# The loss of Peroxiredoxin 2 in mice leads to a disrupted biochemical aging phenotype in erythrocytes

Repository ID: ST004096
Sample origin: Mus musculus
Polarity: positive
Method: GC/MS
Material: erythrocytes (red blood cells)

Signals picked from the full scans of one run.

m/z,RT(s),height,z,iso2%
268.2,864,8.2e4,-,-
149.1,864,1.0e5,-,-
117.0,864,1.0e5,-,-
401.2,864,7.7e4,-,-
179.2,864,7.5e4,-,-
315.1,864,2.3e5,1,21
169.2,864,2.0e5,1,20
192.0,864,1.5e5,-,-
230.2,864,1.4e5,-,-
266.4,864,1.0e5,-,-
258.2,864,8.2e4,-,-
77.1,864,7.7e4,-,-
235.6,864,6.9e4,-,-
71.1,864,6.8e4,-,-
206.2,864,3.4e5,-,-
57.1,864,8.9e4,-,-
128.8,865,7.0e4,-,-
133.1,865,2.4e5,-,-
67.1,865,8.4e4,-,-
114.9,865,8.3e4,-,-
168.8,865,7.6e4,-,-
134.1,865,7.2e4,-,-
146.3,866,1.4e5,-,-
132.6,866,1.2e5,-,-
144.7,866,7.1e4,-,-
163.0,866,1.0e5,-,-
189.1,866,7.4e4,-,-
72.2,867,2.0e5,-,-
204.9,867,1.3e5,-,-
264.9,867,1.2e5,-,-
279.4,868,7.7e4,-,-
222.2,868,7.6e4,-,-
221.1,868,2.0e5,-,-
269.1,868,9.5e4,-,-
402.1,868,7.6e4,-,-
197.2,868,8.2e4,-,-
145.2,868,7.6e4,-,-
121.0,868,6.8e4,-,-
324.7,869,1.3e5,-,-
146.1,869,9.3e4,-,-
